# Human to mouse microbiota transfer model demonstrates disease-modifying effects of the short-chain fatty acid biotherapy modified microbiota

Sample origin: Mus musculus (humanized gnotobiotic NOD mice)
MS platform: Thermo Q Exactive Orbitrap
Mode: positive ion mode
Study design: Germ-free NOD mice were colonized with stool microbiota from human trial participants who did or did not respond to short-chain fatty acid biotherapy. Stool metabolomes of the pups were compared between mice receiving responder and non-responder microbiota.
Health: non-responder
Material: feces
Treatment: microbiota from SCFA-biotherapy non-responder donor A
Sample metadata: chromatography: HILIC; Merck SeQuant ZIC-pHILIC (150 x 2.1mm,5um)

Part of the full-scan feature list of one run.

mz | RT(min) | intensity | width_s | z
621.3143 | 7.65 | 1.4e6 | 12 | -
280.1548 | 7.65 | 1.4e6 | 22 | -
268.1545 | 7.65 | 1.4e6 | 5 | -
424.1611 | 7.65 | 1.4e6 | 18 | -
507.1991 | 7.65 | 1.4e6 | 8 | -
242.1392 | 7.65 | 1.3e6 | 21 | -
257.1029 | 7.65 | 1.3e6 | 8 | -
273.1227 | 7.65 | 1.2e6 | 13 | -
496.3058 | 7.65 | 1.2e6 | 8 | -
236.1137 | 7.65 | 1.0e6 | 10 | -
330.2033 | 7.65 | 1.0e6 | 6 | -
451.2090 | 7.65 | 1.0e6 | 5 | -
549.2935 | 7.67 | 3.9e6 | 8 | 1
174.1130 | 7.67 | 3.6e6 | 11 | -
254.1389 | 7.67 | 2.8e6 | 14 | -
333.1442 | 7.67 | 1.7e6 | 9 | -
300.1926 | 7.67 | 1.5e6 | 6 | -
432.2427 | 7.67 | 1.5e6 | 5 | -
252.1235 | 7.68 | 5.1e6 | 19 | -
327.1549 | 7.68 | 3.8e6 | 10 | -
186.1131 | 7.68 | 2.8e6 | 19 | -
238.1555 | 7.68 | 2.4e6 | 8 | -
353.1708 | 7.68 | 2.3e6 | 18 | -
556.2997 | 7.68 | 2.2e6 | 13 | -
377.1921 | 7.68 | 2.0e6 | 11 | -
274.1770 | 7.68 | 1.8e6 | 9 | -
350.1740 | 7.68 | 1.7e6 | 7 | -
397.1625 | 7.68 | 1.7e6 | 17 | -
394.1500 | 7.68 | 1.4e6 | 27 | -
409.1650 | 7.68 | 1.3e6 | 21 | -
1107.5557 | 7.68 | 1.2e6 | 5 | -
258.1338 | 7.70 | 4.2e6 | 13 | -
193.1230 | 7.70 | 3.6e6 | 8 | -
235.1697 | 7.70 | 3.6e6 | 7 | -
118.0865 | 7.70 | 2.8e6 | 12 | -
263.1033 | 7.70 | 2.8e6 | 8 | -
271.1908 | 7.70 | 2.2e6 | 11 | -
385.1607 | 7.70 | 1.8e6 | 7 | -
364.2237 | 7.70 | 1.6e6 | 15 | -
306.0977 | 7.70 | 1.1e6 | 16 | -
367.1499 | 7.71 | 5.2e6 | 14 | -
269.0661 | 7.71 | 4.9e6 | 6 | -
271.0616 | 7.71 | 3.2e6 | 8 | -
216.1236 | 7.71 | 2.8e6 | 24 | -
222.0770 | 7.71 | 2.7e6 | 12 | -
226.1191 | 7.71 | 2.7e6 | 21 | -
248.1035 | 7.71 | 2.6e6 | 10 | -
223.1697 | 7.71 | 2.6e6 | 13 | -
276.1083 | 7.71 | 2.5e6 | 14 | -
643.3718 | 7.71 | 2.2e6 | 16 | -
331.1506 | 7.71 | 1.5e6 | 36 | -
281.1147 | 7.71 | 1.3e6 | 16 | -
304.1881 | 7.71 | 1.3e6 | 14 | -
240.0983 | 7.71 | 1.2e6 | 7 | -
308.1729 | 7.73 | 3.8e6 | 12 | -
285.1436 | 7.73 | 3.8e6 | 12 | -
284.1262 | 7.73 | 3.2e6 | 8 | -
283.1080 | 7.73 | 3.1e6 | 9 | -
238.1193 | 7.73 | 2.6e6 | 11 | -
156.0660 | 7.73 | 2.4e6 | 6 | -
230.1392 | 7.73 | 2.4e6 | 12 | -
174.1493 | 7.73 | 2.0e6 | 11 | -
295.0796 | 7.73 | 1.9e6 | 12 | -
345.1122 | 7.73 | 1.7e6 | 8 | -
373.2741 | 7.73 | 1.6e6 | 15 | -
412.1610 | 7.73 | 1.6e6 | 32 | -
220.1085 | 7.73 | 1.3e6 | 33 | -
200.1288 | 7.73 | 1.2e6 | 15 | -
201.0765 | 7.73 | 1.1e6 | 66 | -
183.0658 | 7.73 | 1.1e6 | 9 | -
411.1788 | 7.73 | 1.1e6 | 20 | -
101.0598 | 7.73 | 1.0e6 | 5 | -
266.1025 | 7.74 | 4.3e6 | 41 | -
255.1458 | 7.74 | 4.3e6 | 8 | -
152.0709 | 7.74 | 3.8e6 | 14 | -
408.3110 | 7.74 | 3.5e6 | 10 | -
269.1284 | 7.74 | 2.8e6 | 11 | -
162.0765 | 7.74 | 2.3e6 | 7 | -
385.2129 | 7.74 | 2.1e6 | 12 | -
255.1069 | 7.74 | 1.9e6 | 22 | -
142.0979 | 7.74 | 1.8e6 | 9 | -
415.1273 | 7.74 | 1.7e6 | 14 | -
173.0813 | 7.74 | 1.4e6 | 10 | -
255.1341 | 7.76 | 4.0e6 | 23 | -
262.0938 | 7.76 | 2.4e6 | 12 | -
278.1132 | 7.76 | 2.3e6 | 9 | -
658.1978 | 7.76 | 2.3e6 | 24 | -
108.0445 | 7.76 | 1.5e6 | 10 | -
264.1087 | 7.76 | 1.5e6 | 17 | -
99.0442 | 7.76 | 1.3e6 | 5 | -
359.1811 | 7.76 | 1.1e6 | 31 | -
311.1605 | 7.77 | 5.1e6 | 22 | -
322.1274 | 7.77 | 3.0e6 | 27 | -
287.0556 | 7.77 | 2.2e6 | 18 | -
339.1071 | 7.77 | 1.9e6 | 11 | -
224.1130 | 7.77 | 1.8e6 | 13 | -
395.1600 | 7.77 | 1.3e6 | 5 | -
179.0708 | 7.77 | 1.3e6 | 15 | -
365.1421 | 7.77 | 1.1e6 | 9 | -
213.0767 | 7.77 | 1.1e6 | 36 | -
329.1712 | 7.77 | 1.0e6 | 14 | -
298.1274 | 7.79 | 3.6e6 | 53 | -
255.0868 | 7.79 | 3.1e6 | 25 | -
642.8700 | 7.79 | 2.7e6 | 19 | -
235.1192 | 7.79 | 1.9e6 | 14 | -
421.2085 | 7.79 | 1.9e6 | 18 | -
189.0762 | 7.79 | 1.1e6 | 8 | -
369.1757 | 7.79 | 1.1e6 | 5 | -
197.0816 | 7.79 | 1.1e6 | 9 | -
339.1542 | 7.80 | 3.1e6 | 46 | -
251.1028 | 7.80 | 2.5e6 | 19 | -
628.1872 | 7.80 | 2.2e6 | 28 | -
239.1024 | 7.82 | 3.0e6 | 15 | -
287.1248 | 7.82 | 1.0e6 | 31 | -
234.0878 | 7.83 | 5.0e6 | 12 | -
140.0822 | 7.83 | 3.2e6 | 11 | -
276.1231 | 7.83 | 2.7e6 | 26 | -
278.1019 | 7.83 | 2.2e6 | 44 | -
406.1718 | 7.83 | 2.0e6 | 24 | -
347.1243 | 7.83 | 1.3e6 | 32 | -
314.1405 | 7.83 | 1.1e6 | 32 | -
290.1028 | 7.85 | 1.9e6 | 24 | -
316.1901 | 7.85 | 1.7e6 | 18 | -
301.0866 | 7.85 | 1.1e6 | 17 | -
260.0922 | 7.86 | 3.5e6 | 19 | -
226.1301 | 7.86 | 2.2e6 | 15 | -
248.1497 | 7.86 | 1.6e6 | 34 | -
452.1665 | 7.88 | 4.2e6 | 16 | -
166.0866 | 7.88 | 4.0e6 | 24 | -
302.1233 | 7.88 | 2.5e6 | 31 | -
283.1286 | 7.88 | 2.4e6 | 24 | -
209.0926 | 7.88 | 1.6e6 | 34 | -
282.1461 | 7.88 | 1.6e6 | 20 | -
241.1280 | 7.88 | 1.5e6 | 21 | -
457.1228 | 7.88 | 1.0e6 | 9 | -
398.1181 | 7.88 | 1.0e6 | 32 | -
463.1240 | 7.89 | 2.7e6 | 23 | 1
346.1493 | 7.91 | 3.1e6 | 15 | -
235.0605 | 7.91 | 3.0e6 | 17 | -
223.0606 | 7.91 | 1.6e6 | 17 | -
213.0874 | 7.92 | 4.8e6 | 20 | -
198.0876 | 7.92 | 3.0e6 | 17 | -
267.0977 | 7.92 | 1.7e6 | 45 | -
210.0874 | 7.92 | 1.4e6 | 24 | -
227.1279 | 7.92 | 1.2e6 | 83 | -
583.7961 | 7.92 | 1.2e6 | 14 | -
128.0708 | 7.94 | 3.1e6 | 25 | -
190.0868 | 7.94 | 2.4e6 | 11 | -
261.1448 | 7.94 | 1.3e6 | 15 | -
311.0743 | 7.94 | 1.2e6 | 35 | -
322.2130 | 7.94 | 1.0e6 | 29 | -
214.0713 | 7.95 | 2.1e6 | 31 | -
324.1077 | 7.95 | 2.0e6 | 34 | -
333.1572 | 7.95 | 1.9e6 | 16 | -
227.0926 | 7.95 | 1.8e6 | 24 | -
432.1503 | 7.95 | 1.6e6 | 38 | -
352.1714 | 7.95 | 1.4e6 | 15 | -
180.1024 | 7.95 | 1.3e6 | 29 | -
365.1358 | 7.95 | 1.1e6 | 8 | -
238.1443 | 7.97 | 4.7e6 | 15 | -
228.1074 | 7.97 | 2.9e6 | 40 | -
290.1719 | 7.97 | 1.6e6 | 28 | -
374.1438 | 7.97 | 1.5e6 | 37 | -
471.0905 | 7.97 | 1.1e6 | 15 | -
289.0925 | 7.98 | 4.5e6 | 74 | -
269.1625 | 7.98 | 2.9e6 | 19 | -
194.1181 | 7.98 | 2.6e6 | 22 | -
217.1076 | 7.98 | 1.0e6 | 43 | -
180.0883 | 8.00 | 1.6e6 | 16 | -
173.0926 | 8.00 | 1.4e6 | 32 | -
247.1291 | 8.00 | 1.3e6 | 48 | -
335.1362 | 8.02 | 2.4e6 | 18 | -
192.0848 | 8.02 | 1.6e6 | 15 | -
171.0850 | 8.02 | 1.5e6 | 34 | -
440.1457 | 8.02 | 1.1e6 | 11 | -
408.2137 | 8.02 | 1.1e6 | 44 | -
111.0441 | 8.03 | 4.4e6 | 15 | -
237.0870 | 8.03 | 3.6e6 | 28 | -
318.0974 | 8.03 | 3.0e6 | 14 | -
399.1857 | 8.03 | 1.5e6 | 19 | -
130.0866 | 8.03 | 1.5e6 | 25 | -
286.1770 | 8.03 | 1.3e6 | 39 | -
118.0653 | 8.03 | 1.1e6 | 16 | -
134.0814 | 8.03 | 1.1e6 | 11 | -
418.1620 | 8.05 | 3.7e6 | 15 | -
245.1023 | 8.05 | 3.2e6 | 35 | -
268.1043 | 8.05 | 3.2e6 | 14 | -
189.0875 | 8.05 | 2.4e6 | 11 | -
286.1079 | 8.05 | 1.3e6 | 18 | -
345.1660 | 8.05 | 1.2e6 | 12 | -
376.1951 | 8.05 | 1.2e6 | 24 | -
484.1220 | 8.05 | 1.2e6 | 13 | -
340.1587 | 8.05 | 1.1e6 | 15 | -
405.1065 | 8.05 | 1.0e6 | 6 | -
132.0446 | 8.05 | 1.0e6 | 10 | -
210.0766 | 8.06 | 4.2e6 | 27 | -
291.1344 | 8.06 | 3.4e6 | 18 | -
223.1082 | 8.06 | 3.2e6 | 31 | -
265.1185 | 8.06 | 3.1e6 | 68 | -
315.1547 | 8.06 | 2.7e6 | 41 | -
